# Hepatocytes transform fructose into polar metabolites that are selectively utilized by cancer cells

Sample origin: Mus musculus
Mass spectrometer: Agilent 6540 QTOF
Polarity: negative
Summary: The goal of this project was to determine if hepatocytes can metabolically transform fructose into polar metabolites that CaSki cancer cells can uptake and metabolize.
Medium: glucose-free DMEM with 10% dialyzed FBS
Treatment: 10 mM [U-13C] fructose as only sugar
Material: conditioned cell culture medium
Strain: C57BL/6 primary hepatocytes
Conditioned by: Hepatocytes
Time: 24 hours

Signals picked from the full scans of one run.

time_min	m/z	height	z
16.14	514.939	8.8e2	-
16.14	283.271	7.6e2	-
16.14	288.908	6.7e2	-
16.16	351.813	8.2e2	-
16.17	193.024	1.3e3	-
16.17	527.897	6.5e2	-
16.19	84.010	5.9e2	-
16.21	200.959	1.1e3	-
16.22	550.843	1.0e3	-
16.22	150.996	7.4e2	-
16.22	245.880	7.2e2	-
16.22	488.965	6.1e2	-
16.24	322.987	6.9e2	-
16.24	900.811	6.0e2	-
16.26	392.881	1.6e3	-
16.26	118.999	7.7e2	-
16.26	284.991	6.4e2	-
16.27	252.939	1.0e3	-
16.29	194.930	1.0e3	-
16.29	330.908	7.9e2	-
16.29	147.031	7.8e2	-
16.31	324.985	1.5e3	-
16.31	282.989	7.9e2	-
16.31	351.821	6.1e2	-
16.32	290.992	5.7e2	-
16.34	448.897	1.1e3	-
16.34	358.907	6.1e2	-
16.34	527.890	6.0e2	-
16.36	149.012	9.5e2	-
16.36	103.002	7.4e2	-
16.36	294.183	6.5e2	-
16.36	295.999	5.8e2	-
16.37	564.936	9.0e2	-
16.37	173.008	7.8e2	-
16.37	107.936	7.7e2	-
16.37	105.964	6.5e2	-
16.39	166.057	1.8e3	-
16.39	191.134	1.5e3	-
16.39	115.004	8.4e2	-
16.39	220.920	6.7e2	-
16.39	612.764	6.0e2	-
16.41	346.874	7.6e2	-
16.41	282.984	6.6e2	-
16.42	234.935	1.5e3	-
16.42	194.991	1.2e3	-
16.42	230.989	1.1e3	-
16.42	238.928	8.0e2	-
16.42	160.947	5.8e2	-
16.44	147.033	8.5e2	-
16.46	280.991	1.3e3	-
16.46	438.967	1.1e3	-
16.46	125.901	1.0e3	-
16.46	288.906	6.4e2	-
16.47	372.977	6.2e2	-
16.49	140.989	8.0e2	-
16.49	579.805	6.2e2	-
16.51	129.020	6.3e2	-
16.51	60.997	5.9e2	-
16.52	438.973	9.9e2	-
16.52	268.995	8.2e2	-
16.54	444.978	9.2e2	-
16.54	286.972	8.7e2	-
16.57	514.944	6.3e2	-
16.57	160.951	6.0e2	-
16.59	200.956	1.2e3	-
16.59	292.948	6.4e2	-
16.61	245.883	1.1e3	-
16.61	112.986	8.3e2	-
16.61	294.182	6.4e2	-
16.62	488.974	7.7e2	-
16.64	328.908	1.1e3	-
16.64	726.800	9.7e2	-
16.64	173.004	7.8e2	-
16.64	120.995	6.4e2	-
16.66	196.940	1.5e3	-
16.66	352.932	1.2e3	-
16.66	218.988	6.0e2	-
16.67	372.903	8.8e2	-
16.67	288.906	5.8e2	-
16.69	194.876	6.4e2	-
16.71	352.940	8.9e2	-
16.71	245.883	8.3e2	-
16.71	346.868	7.4e2	-
16.72	351.929	1.1e3	-
16.72	726.812	1.0e3	-
16.72	286.978	6.5e2	-
16.72	281.939	6.0e2	-
16.74	210.986	5.7e2	-
16.76	282.985	9.4e2	-
16.76	374.882	9.0e2	-
16.76	430.287	8.3e2	-
16.76	550.841	8.0e2	-
16.77	176.962	1.6e3	-
16.77	330.908	7.7e2	-
16.79	191.135	1.5e3	-
16.79	194.930	9.3e2	-
16.79	118.999	7.1e2	-
16.79	120.997	7.1e2	-
16.81	234.933	1.9e3	-
16.81	230.990	1.2e3	-
16.81	982.005	8.1e2	-
16.82	240.996	9.3e2	-
16.82	330.913	7.9e2	-
16.84	60.995	9.1e2	-
16.84	282.990	7.4e2	-
16.87	372.969	6.3e2	-
16.89	90.972	8.7e2	-
16.89	703.638	6.1e2	-
16.91	430.295	6.8e2	-
16.92	160.949	5.7e2	-
16.94	123.904	1.2e3	-
16.94	936.874	5.9e2	-
16.96	112.984	6.5e2	-
16.96	448.896	6.1e2	-
16.97	350.319	7.9e2	-
16.97	149.011	7.3e2	-
16.99	488.967	8.2e2	-
17.01	352.928	1.2e3	-
17.01	120.999	6.3e2	-
17.02	200.956	9.9e2	-
17.02	514.941	8.6e2	-
17.02	160.949	5.9e2	-
17.04	348.874	8.0e2	-
17.06	140.987	1.3e3	-
17.06	374.880	8.7e2	-
17.07	403.835	1.1e3	-
17.09	112.988	6.9e2	-
17.09	340.989	6.3e2	-
17.09	684.270	5.8e2	-
17.11	274.886	1.4e3	-
17.11	438.971	1.1e3	-
17.11	123.906	9.8e2	-
17.11	900.800	7.1e2	-
17.12	280.990	1.1e3	-
17.12	430.288	6.7e2	-
17.14	240.998	7.8e2	-
17.14	372.974	6.9e2	-
17.14	544.974	5.8e2	-
17.16	95.985	7.0e2	-
17.16	117.955	6.1e2	-
17.17	548.872	1.5e3	-
17.17	196.941	1.1e3	-
17.17	123.903	7.8e2	-
17.17	322.983	6.4e2	-
17.17	294.182	6.3e2	-
17.19	119.000	8.0e2	-
17.21	388.972	1.6e3	-
17.21	140.983	1.3e3	-
17.21	87.006	6.0e2	-
17.21	194.869	5.8e2	-
17.22	173.007	8.6e2	-
17.24	193.025	1.1e3	-
17.27	282.991	6.1e2	-
17.29	346.873	1.2e3	-
17.29	330.977	6.4e2	-
17.29	351.924	5.9e2	-
17.31	683.274	1.1e3	-
17.31	149.009	9.7e2	-
17.31	348.873	7.7e2	-
17.31	290.995	7.3e2	-
17.31	256.943	5.8e2	-
17.32	494.972	9.5e2	-
17.34	200.958	8.2e2	-
17.34	120.995	6.3e2	-
17.34	105.966	6.0e2	-
17.36	140.985	1.3e3	-
17.36	158.994	1.0e3	-
17.36	210.984	7.9e2	-
17.37	194.992	1.5e3	-
17.37	388.974	1.5e3	-
17.37	170.998	1.1e3	-
17.37	179.000	7.1e2	-
17.39	191.134	1.4e3	-
17.39	282.986	9.1e2	-
17.39	240.999	8.3e2	-
17.39	372.980	7.7e2	-
17.39	87.007	6.1e2	-
17.41	138.990	1.9e3	-
17.41	112.986	7.6e2	-
17.41	147.032	7.6e2	-
17.41	563.871	6.5e2	-
17.44	746.819	9.5e2	-
17.44	651.813	8.5e2	-
17.46	257.943	6.8e2	-
17.47	372.905	1.3e3	-
17.47	372.973	7.3e2	-
17.49	338.910	1.1e3	-
17.49	348.877	1.1e3	-
17.49	544.970	8.2e2	-
17.49	171.002	7.1e2	-
17.49	98.965	6.1e2	-
17.51	114.940	8.8e2	-
17.51	426.842	8.5e2	-
17.51	649.815	7.9e2	-
17.52	196.943	1.4e3	-
17.52	561.883	1.0e3	-
17.52	312.906	7.5e2	-
17.52	544.977	6.9e2	-
17.54	151.000	1.0e3	-
17.54	570.853	9.2e2	-
17.54	340.908	6.4e2	-
17.56	194.990	1.5e3	-
17.56	419.842	7.8e2	-
17.56	170.998	7.8e2	-
17.56	461.896	6.1e2	-
17.57	191.131	1.1e3	-
17.57	95.982	1.0e3	-
17.57	87.007	6.0e2	-
17.59	348.873	1.0e3	-
17.62	158.992	9.7e2	-
17.62	194.871	8.8e2	-
17.66	196.868	9.1e2	-
17.66	106.003	6.6e2	-
17.66	394.886	6.6e2	-
17.66	256.241	6.5e2	-
17.66	180.997	6.3e2	-
17.66	222.985	6.2e2	-
17.67	294.184	1.1e3	-
17.67	142.018	1.1e3	-
17.67	419.838	7.7e2	-
17.69	338.974	1.4e3	-
17.69	338.908	8.6e2	-
17.71	594.966	9.4e2	-
17.71	125.902	9.0e2	-
17.71	488.968	6.7e2	-
17.72	196.941	1.4e3	-
17.72	140.983	1.2e3	-
17.72	388.971	9.0e2	-
17.72	290.994	6.6e2	-
17.72	282.986	6.0e2	-
17.76	116.979	1.5e3	-
17.76	230.991	1.2e3	-
17.76	176.964	6.1e2	-
17.76	118.998	5.9e2	-
17.77	175.068	1.3e3	-
17.77	193.028	8.2e2	-
17.77	488.962	6.1e2	-
17.79	182.997	7.4e2	-
17.81	138.989	1.5e3	-
17.82	142.020	1.0e3	-
17.82	388.978	8.6e2	-
17.82	196.873	6.4e2	-
17.84	158.993	9.3e2	-
17.86	288.976	1.8e3	-
17.86	272.983	5.8e2	-
17.87	175.963	8.0e2	-
17.89	95.982	1.1e3	-
17.89	58.030	9.3e2	-
17.89	348.877	8.9e2	-
17.91	280.986	1.1e3	-
17.91	488.968	7.9e2	-
17.91	282.989	7.7e2	-
17.91	351.314	6.6e2	-
17.92	262.958	1.1e3	-
17.94	123.904	1.1e3	-
17.96	194.871	7.9e2	-
17.96	205.838	6.8e2	-
17.97	140.986	1.2e3	-
17.97	171.000	8.7e2	-
17.99	235.957	2.0e3	-
18.01	325.187	8.8e2	-
18.01	548.877	8.2e2	-
18.02	683.275	6.2e2	-
18.02	193.025	6.1e2	-
18.07	394.888	8.3e2	-
18.07	147.033	6.3e2	-
18.07	282.988	6.0e2	-
18.11	346.876	1.1e3	-
18.11	592.835	6.4e2	-
18.11	315.985	5.8e2	-
18.12	338.976	9.3e2	-
18.12	180.992	8.2e2	-
18.12	185.082	5.9e2	-
18.14	262.960	7.2e2	-
18.14	111.005	6.6e2	-
18.16	356.177	1.1e3	-
18.16	166.961	7.3e2	-
18.17	196.870	9.4e2	-
18.17	280.987	9.2e2	-
18.19	284.270	7.9e2	-
18.21	142.017	1.4e3	-
18.21	149.008	6.3e2	-
18.21	160.951	6.0e2	-
18.22	172.967	1.6e3	-
18.22	294.182	1.3e3	-
18.22	284.275	7.5e2	-
18.22	649.816	6.6e2	-
18.24	112.986	9.9e2	-
18.24	417.843	8.4e2	-
18.24	178.843	7.6e2	-
18.26	426.844	8.2e2	-
18.27	490.969	1.1e3	-
18.27	240.995	6.7e2	-
18.27	234.931	6.6e2	-
18.29	594.971	8.7e2	-
18.29	338.056	6.7e2	-
18.29	290.992	5.7e2	-
18.31	340.993	6.4e2	-
18.31	258.917	5.8e2	-
18.32	311.167	7.0e2	-
18.34	188.985	1.5e3	-
18.34	95.980	1.1e3	-
18.34	288.972	8.8e2	-
18.34	203.845	6.0e2	-
18.36	348.873	9.6e2	-
18.36	192.023	8.2e2	-
18.36	325.186	8.0e2	-
18.37	128.037	1.1e3	-
18.37	149.010	5.7e2	-
18.39	172.963	2.0e3	-
18.39	494.975	1.3e3	-
18.41	158.995	9.0e2	-
18.41	649.816	7.2e2	-
18.41	416.868	6.5e2	-
18.41	160.949	6.2e2	-
18.42	461.902	1.0e3	-
18.42	651.810	6.1e2	-
18.44	294.183	1.3e3	-
18.44	694.964	8.4e2	-
18.46	644.967	9.4e2	-
18.46	699.608	5.9e2	-
18.49	241.000	8.1e2	-
18.49	438.847	5.8e2	-
18.51	330.908	1.4e3	-
18.51	116.954	9.0e2	-
18.51	98.966	6.0e2	-
18.52	150.999	1.5e3	-
18.52	104.000	8.3e2	-
18.52	160.952	7.1e2	-
18.52	237.129	6.2e2	-
18.54	140.983	1.3e3	-
18.56	182.994	8.7e2	-
18.56	258.918	6.4e2	-
18.57	151.001	1.4e3	-
18.57	123.992	8.0e2	-
18.57	272.982	6.4e2	-
18.59	544.969	1.0e3	-
18.61	417.847	6.8e2	-
18.64	338.909	1.1e3	-
18.66	240.994	6.8e2	-
18.66	290.995	5.9e2	-
18.67	982.000	9.8e2	-
18.67	146.970	6.7e2	-
18.71	194.874	1.1e3	-
18.71	430.850	6.3e2	-
18.74	280.989	1.1e3	-
18.76	325.192	6.3e2	-
18.77	166.057	2.0e3	-
18.77	338.975	7.4e2	-
18.79	123.990	8.0e2	-
18.79	150.096	7.1e2	-
18.81	324.888	6.8e2	-
18.82	426.847	1.1e3	-
18.82	400.871	1.0e3	-
18.82	178.843	8.4e2	-
18.82	214.837	6.8e2	-
18.84	594.969	9.0e2	-
18.86	419.841	8.4e2	-
18.86	364.882	6.3e2	-
18.86	115.004	6.1e2	-
18.87	140.985	9.6e2	-
18.87	205.833	7.6e2	-
18.87	282.988	5.7e2	-
18.89	116.957	1.2e3	-
18.89	230.992	1.2e3	-
18.89	544.970	9.8e2	-
18.89	284.272	8.3e2	-
18.89	196.866	7.7e2	-
18.89	649.819	7.1e2	-
18.92	428.841	7.9e2	-
18.92	544.980	7.9e2	-
18.94	284.275	7.6e2	-
18.96	151.000	1.7e3	-
18.96	417.843	7.8e2	-
18.96	102.997	6.2e2	-
18.97	536.813	6.4e2	-
18.99	188.983	1.3e3	-
18.99	107.936	1.2e3	-
18.99	194.875	1.0e3	-
18.99	463.901	6.5e2	-
19.01	176.845	8.4e2	-
19.01	388.973	6.3e2	-
19.02	426.846	1.1e3	-
19.02	149.004	7.5e2	-
19.02	135.949	7.4e2	-
19.02	160.949	7.2e2	-
19.04	178.845	9.8e2	-
19.04	744.959	6.1e2	-
19.06	348.874	1.3e3	-
19.06	230.989	1.2e3	-
19.06	158.991	7.7e2	-
19.07	238.926	7.5e2	-
19.07	388.977	6.2e2	-
19.09	494.974	1.1e3	-
19.09	111.003	7.0e2	-
19.09	338.972	6.3e2	-
19.11	117.953	6.4e2	-
19.11	651.810	6.3e2	-
19.11	238.932	5.9e2	-
19.12	196.943	1.6e3	-
